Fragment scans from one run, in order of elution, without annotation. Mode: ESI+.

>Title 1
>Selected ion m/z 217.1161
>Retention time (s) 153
#mass Intensity
201.0386 0.078
199.1000 0.187
197.1170 0.126
174.1255 0.092
174.0878 0.184
173.1300 0.078
173.0803 1.000
155.0694 0.711
151.9362 0.082
135.0647 0.092
129.0743 0.075
129.0533 0.139
118.0685 0.099
111.0442 0.660

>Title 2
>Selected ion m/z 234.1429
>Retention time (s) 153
#mass Intensity
218.1118 0.270
217.1055 1.000
215.1501 0.075
179.0687 0.062
173.0803 0.234
163.1160 0.062
155.1016 0.065
155.0694 0.117
145.0632 0.084
137.0568 0.071
133.0987 0.075
117.0726 0.062
111.0420 0.172
109.1051 0.075

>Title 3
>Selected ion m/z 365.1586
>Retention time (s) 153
#mass Intensity
363.1073 0.750
319.6543 0.786
313.6647 0.893
304.0909 0.786
285.2777 0.893
267.2713 0.464
235.1386 0.750
213.0991 0.821
177.0657 0.786
167.1449 0.786
165.0566 1.000
139.0470 0.821

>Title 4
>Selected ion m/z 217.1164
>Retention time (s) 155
#mass Intensity
190.0742 0.169
175.1370 0.235
174.1333 0.147
174.0839 0.272
173.0787 0.949
172.1295 0.154
160.9925 0.154
155.0703 1.000
130.0609 0.140
129.0570 0.140
112.0508 0.169
111.0441 0.228
107.0835 0.243
100.0475 0.147

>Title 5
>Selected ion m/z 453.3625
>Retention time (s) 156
#mass Intensity
451.1952 0.089
315.9893 0.093
311.0153 0.089
278.1267 0.097
240.0885 0.227
239.0891 1.000
227.0949 0.097
223.1434 0.093
205.2323 0.101
192.0722 0.097
156.1060 0.109
140.0710 0.097
108.0175 0.085
100.1131 0.093

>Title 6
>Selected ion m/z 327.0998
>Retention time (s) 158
#mass Intensity
325.1949 0.038
304.2916 0.054
303.2886 0.264
286.2818 0.223
285.2780 1.000
267.2673 0.206
265.2507 0.038
201.1865 0.045
125.0938 0.036
123.1156 0.054
121.1013 0.034
109.1007 0.036

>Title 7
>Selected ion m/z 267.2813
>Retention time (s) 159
#mass Intensity
265.1372 0.183
265.1036 0.169
250.1148 0.319
249.1108 1.000
233.1216 0.155
231.1389 0.150
217.0836 0.127
213.1133 0.174
209.1255 0.160
207.1051 0.141
205.0879 0.127
173.0598 0.160
115.0557 0.141
109.1003 0.272

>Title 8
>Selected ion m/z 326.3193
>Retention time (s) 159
#mass Intensity
324.1558 0.080
303.2884 0.359
286.2806 0.352
285.2790 1.000
283.2571 0.098
267.2699 0.172
215.2034 0.094
181.1578 0.057
175.0404 0.080
167.1783 0.055
120.0796 0.057
111.1173 0.062
95.0844 0.055
94.0741 0.055

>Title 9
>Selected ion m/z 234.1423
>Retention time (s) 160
#mass Intensity
218.1074 0.224
217.1421 0.089
217.1071 1.000
199.0957 0.095
191.0211 0.058
185.0588 0.063
173.0780 0.197
172.1191 0.055
155.0698 0.192
135.0855 0.074
117.0532 0.055
113.0639 0.068
111.0444 0.103
101.0603 0.063

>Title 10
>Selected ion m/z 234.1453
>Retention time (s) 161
#mass Intensity
218.1104 0.192
217.1443 0.051
217.1067 1.000
206.0848 0.053
199.0941 0.077
191.1007 0.057
175.0475 0.049
173.0824 0.161
155.0715 0.079
143.1094 0.097
128.0620 0.049
125.1005 0.068
112.0452 0.051
111.0446 0.132

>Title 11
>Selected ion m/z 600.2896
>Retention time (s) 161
#mass Intensity
586.5082 0.083
467.6608 0.094
427.6581 0.083
381.1252 0.083
267.1216 0.486
265.1012 0.158
251.1278 0.133
250.1125 0.176
249.1115 1.000
222.1229 0.083
203.0662 0.115
157.0720 0.083
143.0658 0.108
131.0855 0.094

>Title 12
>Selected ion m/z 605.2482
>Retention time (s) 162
#mass Intensity
603.1959 1.000
587.3290 0.613
479.5328 0.545
472.2681 0.568
464.0774 0.636
419.9348 0.568
406.0965 0.591
389.0983 0.568
279.1255 0.591
263.0577 0.591
241.1024 0.613
192.0859 0.523
167.0677 0.545
153.1048 0.545

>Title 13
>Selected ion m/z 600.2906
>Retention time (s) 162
#mass Intensity
401.1675 0.079
268.1276 0.097
267.1208 0.550
265.1068 0.187
251.1215 0.154
250.1132 0.420
249.1114 1.000
205.0850 0.109
191.0732 0.091
189.0873 0.091
171.0850 0.082
167.0675 0.115
159.0811 0.094
115.0932 0.076

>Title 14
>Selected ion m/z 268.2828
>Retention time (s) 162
#mass Intensity
250.1168 0.249
249.1126 1.000
219.1019 0.060
216.0789 0.068
203.0709 0.105
187.0766 0.050
174.0695 0.059
171.0863 0.048
159.0784 0.080
147.0791 0.064
146.0697 0.050
141.0670 0.050
131.0845 0.074
95.0859 0.065

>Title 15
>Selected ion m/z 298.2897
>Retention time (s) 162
#mass Intensity
275.2543 0.232
258.2502 0.171
257.2466 1.000
239.2391 0.110
239.0874 0.147
237.0867 0.071
201.1851 0.065
177.1694 0.051
172.0407 0.057
158.0594 0.053
151.1479 0.059
109.1037 0.063
96.0863 0.051
95.0853 0.086

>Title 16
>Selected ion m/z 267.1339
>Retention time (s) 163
#mass Intensity
265.1413 0.106
250.1169 0.197
249.1124 1.000
237.1109 0.088
187.0749 0.092
185.0587 0.049
171.0434 0.069
161.0963 0.079
144.0558 0.066
141.0696 0.065
129.0670 0.103
116.0602 0.056
115.0553 0.108
91.0550 0.077

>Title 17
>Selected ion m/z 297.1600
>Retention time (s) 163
#mass Intensity
279.1389 0.167
276.2625 0.085
275.2592 0.299
258.2508 0.281
257.2469 1.000
240.2450 0.101
239.2396 0.262
239.0894 0.230
221.1639 0.071
193.1372 0.071
153.0720 0.071
131.0855 0.095
123.1424 0.069
103.0759 0.130

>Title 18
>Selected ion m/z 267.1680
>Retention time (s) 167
#mass Intensity
265.1417 1.000
250.1131 0.705
249.1121 0.864
189.0559 0.568
184.9344 0.500
177.0603 0.614
173.0567 0.682
170.0724 0.568
155.0594 0.614
129.0652 0.545
127.1053 0.545
125.0582 0.614
115.0527 0.887
93.0682 0.477

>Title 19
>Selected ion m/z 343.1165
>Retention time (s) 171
#mass Intensity
327.0806 0.068
326.0963 0.079
325.0900 0.208
295.1431 0.063
265.0995 0.074
199.0623 0.167
182.0520 0.151
181.0490 1.000
164.0799 0.074
163.0747 0.684
155.0704 0.093
127.0414 0.063
123.0828 0.059
105.0315 0.165

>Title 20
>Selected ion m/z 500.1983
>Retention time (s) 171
#mass Intensity
343.1008 0.261
337.0923 0.085
326.0914 0.082
325.0876 0.114
320.0557 0.064
209.1527 0.073
199.0586 0.105
182.0498 0.194
181.0504 1.000
171.0615 0.098
140.0470 0.101
139.0281 0.055
125.0626 0.087
121.0334 0.057

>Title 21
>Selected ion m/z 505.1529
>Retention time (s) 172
#mass Intensity
503.1348 0.481
484.7933 0.443
476.2687 0.481
452.5515 0.423
416.1989 0.443
267.1522 0.789
251.1044 0.404
247.0848 0.500
209.1556 1.000
204.1228 0.443
183.0556 0.462
145.0630 0.404
119.0881 0.500
91.0500 0.443

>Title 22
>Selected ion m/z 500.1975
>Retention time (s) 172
#mass Intensity
344.1078 0.116
343.1058 0.366
337.1094 0.103
326.0905 0.096
325.0923 0.134
209.1519 0.092
200.0642 0.089
199.0594 0.247
183.0546 0.134
182.0531 0.185
181.0486 1.000
171.0460 0.127
153.0552 0.140
140.0445 0.319

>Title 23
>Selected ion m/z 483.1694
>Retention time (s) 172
#mass Intensity
480.3080 0.110
343.1046 0.142
327.1119 0.093
325.0892 0.182
314.0870 0.085
283.0848 0.085
267.1545 0.132
231.0661 0.167
182.0554 0.117
181.0495 1.000
153.0506 0.146
151.0377 0.139
140.0460 0.107
138.0640 0.085

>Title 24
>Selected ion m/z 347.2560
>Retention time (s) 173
#mass Intensity
331.1121 0.091
296.0903 0.084
293.2168 0.091
271.0961 0.118
238.0560 0.080
188.1304 0.077
186.1171 0.219
185.1147 1.000
182.0849 0.087
181.0509 0.080
177.0947 0.112
133.1055 0.098
129.1013 0.077
127.0292 0.077

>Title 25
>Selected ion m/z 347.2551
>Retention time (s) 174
#mass Intensity
319.1090 0.096
309.1911 0.096
303.1173 0.121
294.2083 0.109
272.0789 0.092
252.0000 0.096
188.1276 0.105
186.1197 0.125
185.1142 1.000
182.1091 0.096
181.0535 0.096
175.0791 0.096
137.0567 0.205
133.0871 0.138

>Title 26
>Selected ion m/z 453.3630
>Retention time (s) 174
#mass Intensity
443.2027 0.564
435.3316 0.590
433.7938 0.590
347.1511 0.590
326.1599 0.641
249.0766 0.590
227.0899 0.795
193.0722 0.590
186.1178 0.539
182.1539 1.000
151.0405 0.615
147.1129 0.564
130.1108 0.564
100.0784 0.718

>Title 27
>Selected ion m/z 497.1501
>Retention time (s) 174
#mass Intensity
344.0980 0.071
343.2135 0.076
343.1015 0.312
337.1049 0.279
325.0910 0.224
239.0878 0.066
233.1003 0.066
199.0596 0.158
182.0520 0.232
181.0504 1.000
155.0734 0.090
151.0356 0.066
109.0282 0.115
107.0476 0.063

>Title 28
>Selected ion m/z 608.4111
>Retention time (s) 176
#mass Intensity
606.2275 0.275
605.2751 0.229
592.3679 0.477
591.3595 1.000
581.7749 0.257
350.0650 0.257
283.1826 0.312
267.1548 0.358
248.0766 0.220
221.1392 0.312
205.0854 0.229
177.1136 0.440
133.0840 0.422
91.0538 0.220

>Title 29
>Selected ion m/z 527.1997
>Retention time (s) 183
#mass Intensity
399.1313 0.054
343.1011 0.177
337.1038 0.063
325.0851 0.154
283.0822 0.059
258.2526 0.070
199.0630 0.136
198.0922 0.059
185.0808 0.170
182.0521 0.113
181.0490 1.000
153.0521 0.107
125.0618 0.143
123.0387 0.052

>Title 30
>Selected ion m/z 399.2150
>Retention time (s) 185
#mass Intensity
397.2206 0.048
383.1628 0.106
321.1310 0.052
319.0963 0.044
286.0975 0.042
275.1670 0.042
267.1300 0.050
247.0697 0.069
243.1226 0.042
213.0796 0.050
212.0952 0.138
211.0945 1.000
157.0613 0.044
105.0319 0.044

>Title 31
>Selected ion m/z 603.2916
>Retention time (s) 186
#mass Intensity
600.3060 0.125
417.1660 0.222
416.1682 0.256
415.1628 1.000
264.0784 0.078
263.0803 0.156
245.0689 0.331
227.0628 0.209
211.0635 0.084
209.0839 0.078
209.0463 0.169
196.0075 0.078
189.0422 0.141
183.0278 0.078

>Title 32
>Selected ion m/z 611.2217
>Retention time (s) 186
#mass Intensity
600.8273 0.078
465.1323 0.065
432.1310 0.067
431.1363 0.080
414.7725 0.067
413.1261 0.114
345.0926 0.108
327.0852 0.075
304.0883 0.222
303.0847 1.000
281.0659 0.067
263.0594 0.080
177.0542 0.071
153.0204 0.103

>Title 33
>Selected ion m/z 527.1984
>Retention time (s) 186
#mass Intensity
525.2595 0.130
362.2588 0.056
344.1045 0.083
343.0998 0.227
326.2302 0.064
325.0956 0.111
199.0613 0.159
185.0805 0.177
184.0721 0.070
182.0544 0.105
181.0492 1.000
171.0635 0.089
149.1382 0.056
138.0306 0.068

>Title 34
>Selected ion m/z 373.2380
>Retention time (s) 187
#mass Intensity
253.1564 0.086
233.1124 0.092
212.1720 0.125
211.1684 1.000
210.1143 0.083
193.1583 0.294
175.1473 0.149
166.0849 0.089
163.0727 0.083
137.0626 0.135
135.1159 0.343
133.1004 0.122
109.1001 0.201
107.0855 0.106

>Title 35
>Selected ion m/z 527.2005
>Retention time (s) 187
#mass Intensity
411.1807 0.065
344.0991 0.082
343.0992 0.257
325.0929 0.115
303.0965 0.061
199.0582 0.138
185.0801 0.075
182.0517 0.178
181.0493 1.000
153.0551 0.131
139.0399 0.061
125.0603 0.086
124.0553 0.056
121.0641 0.058

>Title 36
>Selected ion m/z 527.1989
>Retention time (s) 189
#mass Intensity
344.1066 0.074
343.1056 0.145
326.0917 0.133
325.0880 0.148
322.2115 0.074
287.1275 0.106
199.0628 0.199
185.0800 0.177
182.0529 0.128
181.0493 1.000
154.0587 0.187
153.0537 0.128
140.0463 0.099
125.0606 0.084

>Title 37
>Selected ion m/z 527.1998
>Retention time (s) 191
#mass Intensity
507.4790 0.063
344.1053 0.136
343.1013 0.222
325.0919 0.121
262.0945 0.066
199.0601 0.280
185.0814 0.172
182.0518 0.141
181.0498 1.000
154.0601 0.088
153.0558 0.066
141.0209 0.063
125.0574 0.093
110.0350 0.091

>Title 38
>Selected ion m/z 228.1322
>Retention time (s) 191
#mass Intensity
211.0972 0.077
186.9552 0.057
163.9378 0.196
150.0626 0.139
149.0596 1.000
145.9283 0.060
145.1373 0.057
135.0392 0.057
129.0968 0.055
123.1270 0.055
123.0542 0.055
107.0896 0.065
106.0368 0.057
105.0346 0.347

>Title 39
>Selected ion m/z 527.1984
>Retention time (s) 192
#mass Intensity
343.1016 0.341
325.0907 0.133
319.1541 0.090
199.0602 0.155
197.1057 0.068
197.0247 0.063
185.0796 0.174
182.0541 0.150
181.0495 1.000
162.0612 0.063
153.0533 0.097
140.0505 0.070
137.0241 0.061
125.0579 0.179

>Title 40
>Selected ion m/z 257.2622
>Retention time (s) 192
#mass Intensity
219.2037 0.475
201.1861 0.882
187.1679 0.594
173.1538 0.594
159.1421 0.610
153.1251 0.916
153.0876 0.475
149.1321 0.831
145.1216 1.000
139.1137 0.492
135.1174 0.746
117.0887 0.492
101.0596 0.678
93.0711 0.695

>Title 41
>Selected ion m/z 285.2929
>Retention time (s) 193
#mass Intensity
249.1534 0.083
233.2126 0.060
219.2009 0.044
192.1107 0.050
189.0996 0.044
185.1698 0.087
184.1694 1.000
183.0708 0.056
171.1396 0.080
153.1171 0.044
139.1079 0.044
133.1009 0.050
107.0835 0.042
103.0754 0.046

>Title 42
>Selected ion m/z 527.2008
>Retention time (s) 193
#mass Intensity
344.0999 0.091
343.1035 0.338
325.0900 0.157
321.1346 0.058
209.0781 0.062
199.0598 0.179
185.0802 0.186
182.0545 0.184
181.0493 1.000
155.0693 0.077
154.0618 0.133
153.0553 0.099
140.0451 0.091
125.0635 0.153

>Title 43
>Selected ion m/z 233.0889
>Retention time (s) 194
#mass Intensity
218.1115 0.162
217.1087 1.000
211.0839 0.188
199.1740 0.188
191.0514 0.197

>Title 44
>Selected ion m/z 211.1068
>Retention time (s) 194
#mass Intensity
209.1185 0.038
203.1103 0.043
195.1028 0.039
193.1180 0.054
193.0730 0.038
191.1127 0.045
151.0642 0.038
150.0623 0.330
149.0995 0.038
149.0595 1.000
135.0809 0.054
125.9872 0.059
123.0476 0.048
105.0333 0.488

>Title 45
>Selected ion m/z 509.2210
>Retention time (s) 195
#mass Intensity
461.3491 0.097
343.1012 0.153
325.0946 0.117
245.0609 0.090
199.0583 0.200
182.0485 0.147
181.0909 0.083
181.0497 1.000
155.0668 0.103
153.0560 0.193
140.0475 0.127
113.0611 0.107
97.0613 0.133
95.0640 0.090

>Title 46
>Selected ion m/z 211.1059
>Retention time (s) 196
#mass Intensity
150.0626 0.137
149.0597 1.000
106.0361 0.037
105.0337 0.253

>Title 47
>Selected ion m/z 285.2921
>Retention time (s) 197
#mass Intensity
283.1494 1.000
265.2520 0.508
265.1432 0.603
250.1067 0.413
229.2180 0.492
209.1888 0.683
173.1537 0.556
153.1252 0.588
135.1129 0.603
131.1043 0.667
125.0968 0.952
107.0855 0.826
97.1003 0.810
95.0859 0.873

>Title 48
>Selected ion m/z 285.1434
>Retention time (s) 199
#mass Intensity
249.1517 0.706
233.2095 0.530
230.0927 0.549
229.2159 0.628
223.1367 0.510
218.1406 0.549
181.0882 0.549
154.1348 0.490
149.1257 0.510
135.1154 1.000
131.1030 0.667
128.0597 0.667
121.0903 0.569
103.0748 0.804

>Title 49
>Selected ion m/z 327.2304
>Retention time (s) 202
#mass Intensity
310.2022 0.095
303.2881 0.278
286.2802 0.373
285.2780 1.000
268.2717 0.151
267.2700 0.377
223.1641 0.103
207.2079 0.131
187.9694 0.095
187.1689 0.135
178.0802 0.091
177.1634 0.091
158.0919 0.091
143.1038 0.131

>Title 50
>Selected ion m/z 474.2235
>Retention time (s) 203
#mass Intensity
453.2498 0.595
319.0288 0.500
282.1064 0.453
273.1688 0.619
221.1373 0.453
216.9707 0.619
210.1115 0.548
206.1190 0.524
205.1297 0.453
181.0455 0.500
177.1105 0.524
133.0848 0.953
123.0762 0.500
102.0681 1.000

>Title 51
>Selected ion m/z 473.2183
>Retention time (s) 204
#mass Intensity
419.2670 0.550
355.1236 0.550
353.2079 0.575
309.1911 0.625
277.1461 0.550
256.1992 0.575
167.1089 0.575
155.0978 0.600
134.0890 0.575
133.0864 1.000
121.0685 0.575
117.0704 0.550
108.0154 0.575
103.0204 0.550

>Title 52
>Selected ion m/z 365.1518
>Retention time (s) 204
#mass Intensity
363.1682 0.625
309.1632 0.900
285.2742 0.550
258.8154 0.675
251.1238 0.850
234.9648 0.575
231.1203 1.000
209.0954 0.550
205.0870 0.575
177.1291 0.625
177.0894 0.600
167.0718 0.775
158.0695 0.600
155.1065 0.650

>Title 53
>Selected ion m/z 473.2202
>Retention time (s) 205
#mass Intensity
471.1726 0.923
437.2416 0.808
338.1968 0.923
336.1889 0.847
325.0011 0.769
320.1697 0.923
311.1063 0.847
270.1115 0.769
207.0992 0.847
189.0947 0.923
187.0819 0.808
177.1079 0.885
174.0834 0.847
163.1184 1.000

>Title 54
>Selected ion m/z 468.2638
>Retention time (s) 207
#mass Intensity
434.2144 0.114
433.2063 0.996
389.1778 0.227
345.1509 0.235
323.1701 0.247
309.1632 0.157
261.1307 0.173
236.1212 0.122
218.1087 0.247
217.1071 1.000
173.0799 0.384
155.0675 0.224
133.0803 0.106
111.0431 0.192

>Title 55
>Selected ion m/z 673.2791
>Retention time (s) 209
#mass Intensity
495.4629 0.087
419.2291 0.141
344.1076 0.099
343.1008 0.282
333.1556 0.090
331.1599 0.096
323.2008 0.087
199.0636 0.196
182.0538 0.147
181.0495 1.000
177.1106 0.087
140.0461 0.106
128.0620 0.103
97.0691 0.087

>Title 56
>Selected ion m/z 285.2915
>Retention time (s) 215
#mass Intensity
247.2389 0.103
243.0604 0.097
239.1060 0.084
215.1918 0.087
208.0042 0.081
199.1653 0.118
189.1283 0.168
187.1715 0.146
159.1380 0.109
139.1133 0.081
131.1074 0.137
111.1153 0.118
107.0495 1.000
103.0764 0.125

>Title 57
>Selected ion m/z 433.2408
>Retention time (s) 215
#mass Intensity
380.1943 0.123
379.1954 0.140
362.1820 0.114
361.1823 0.364
349.1790 0.292
308.1717 0.188
307.1685 1.000
243.1007 0.110
188.1156 0.114
187.1139 0.383
171.0787 0.127
145.0623 0.143
131.0493 0.237
107.0492 0.318

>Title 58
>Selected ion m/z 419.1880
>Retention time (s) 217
#mass Intensity
402.1537 0.150
401.1606 0.147
383.1507 0.365
266.1117 0.160
265.1110 0.328
247.0983 0.196
235.0957 0.294
217.0851 0.445
206.0924 0.175
205.0882 1.000
190.0595 0.196
173.0555 0.282
155.0605 0.193
145.0656 0.258

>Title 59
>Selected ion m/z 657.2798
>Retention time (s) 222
#mass Intensity
490.0345 0.089
387.1636 0.101
347.1881 0.104
343.1015 0.261
323.6799 0.086
321.1484 0.203
315.1545 0.092
199.0568 0.147
186.1178 0.095
182.0522 0.138
181.0496 1.000
153.0539 0.175
134.0660 0.129
107.0492 0.083

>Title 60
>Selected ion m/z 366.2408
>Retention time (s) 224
#mass Intensity
331.2677 0.572
309.2052 1.000
284.0298 0.476
259.2474 0.500
251.0636 0.476
227.1169 0.524
225.1097 0.643
219.2051 0.476
215.1763 0.548
211.1358 0.476
195.0992 0.857
181.1245 0.476
166.0952 0.476
135.1201 0.572

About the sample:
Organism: Homo sapiens
Mass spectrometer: maXis
Material: skin swab
Data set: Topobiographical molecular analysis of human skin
